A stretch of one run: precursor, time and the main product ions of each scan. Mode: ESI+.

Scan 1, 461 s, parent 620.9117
620.911	100
226.950	19
618.427	18
277.023	14
352.803	12
582.247	11
252.884	11
407.104	11
461.217	11
243.850	10
261.098	10
617.453	10
221.130	10
396.851	10
423.167	10
575.196	10
312.012	9
158.965	9
203.061	9
503.966	9
431.387	9
356.285	9

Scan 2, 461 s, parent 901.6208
901.633	100
362.917	35
226.949	28
431.929	21
265.958	20
741.058	17
432.917	17
306.884	16
329.222	16
304.118	15
287.239	15
430.926	14
627.056	14
360.878	14
899.686	14
481.209	13
191.024	13
459.374	13
745.905	13
365.125	13
459.881	13
475.278	13

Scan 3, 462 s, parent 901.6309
901.636	100
362.920	28
566.887	22
465.221	21
498.894	20
489.345	18
770.869	16
226.954	14
699.423	13
560.136	13
897.617	13
193.000	12
495.990	11
873.170	11
558.862	11
427.872	10
899.143	10
390.267	10
623.377	10
815.594	10
329.240	10
552.398	10

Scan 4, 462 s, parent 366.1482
287.981	100
226.943	98
269.137	96
245.103	94
244.836	92
324.101	92
129.982	90
253.891	87
184.891	81
324.319	81
346.275	79
145.946	77
364.245	77
88.920	75
234.040	73
293.171	71
303.228	69
171.203	67
350.156	67
364.169	58
256.846	56
158.965	54

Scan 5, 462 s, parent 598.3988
598.400	100
430.919	17
265.961	13
595.051	12
189.056	11
348.272	11
379.261	11
437.297	11
596.123	10
128.950	10
498.904	10
377.231	10
154.984	9
335.151	9
505.574	9
346.804	9
397.208	9
363.941	9
301.212	9
595.358	9
80.950	9
129.991	9

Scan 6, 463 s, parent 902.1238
226.950	100
362.925	86
430.911	59
329.236	45
702.874	38
465.216	37
662.968	35
624.837	34
138.840	34
294.938	34
265.959	31
326.654	31
311.026	30
369.802	30
397.195	30
173.153	29
512.901	29
401.861	29
673.907	29
692.990	29
867.256	29
393.893	28

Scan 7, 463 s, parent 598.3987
598.396	100
226.948	48
183.191	18
301.219	16
376.203	16
158.965	15
402.304	15
149.129	14
242.842	14
371.249	14
592.826	14
582.909	14
182.963	13
522.461	13
479.840	13
218.930	12
373.144	12
311.222	11
195.097	11
447.901	11
133.085	11
234.076	11

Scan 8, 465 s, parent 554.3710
554.372	100
226.951	30
123.117	13
353.240	13
90.975	12
522.893	12
284.278	11
314.264	11
528.583	11
282.962	11
268.306	10
147.004	10
280.153	10
439.953	10
129.982	9
216.928	9
297.332	9
537.466	9
552.332	9
352.821	9
399.259	9
128.959	9

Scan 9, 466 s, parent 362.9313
158.963	100
226.950	64
330.948	62
243.095	59
361.149	37
182.903	36
150.031	35
105.911	34
360.236	32
191.074	30
189.051	28
317.207	28
361.215	28
329.701	26
361.256	26
253.137	25
263.284	24
305.128	24
281.709	22
252.069	20
328.223	20
358.378	18

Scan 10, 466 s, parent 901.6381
901.632	100
226.953	70
362.927	21
294.943	17
883.529	17
566.889	17
838.838	16
454.138	15
838.518	15
158.975	14
265.972	14
401.933	14
440.942	14
278.999	14
352.933	14
430.911	14
466.224	14
563.845	14
368.121	13
435.162	13
260.976	12
567.894	12

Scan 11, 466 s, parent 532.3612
532.361	100
226.948	18
339.057	13
380.206	13
362.925	13
184.880	12
530.416	11
335.656	11
427.876	11
449.295	11
492.987	11
310.900	11
481.691	11
450.826	10
530.321	10
528.624	10
529.104	9
229.740	9
158.965	9
361.793	9
375.236	9
430.215	9

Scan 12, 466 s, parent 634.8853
226.949	100
158.965	47
369.832	15
184.891	14
363.927	14
604.346	14
608.748	13
236.990	13
606.743	13
607.625	13
175.997	12
216.922	12
609.749	12
159.967	12
252.873	12
300.271	12
294.926	11
320.859	11
434.892	11
609.411	11
283.266	11
357.141	11

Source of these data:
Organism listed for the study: Homo sapiens
MS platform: maXis
Study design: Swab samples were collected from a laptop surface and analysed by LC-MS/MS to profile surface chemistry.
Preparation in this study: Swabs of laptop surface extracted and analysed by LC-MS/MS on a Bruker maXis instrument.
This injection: reinjection: yes; material: laptop surface swab; setting: laptop surface
Title: laptop v3
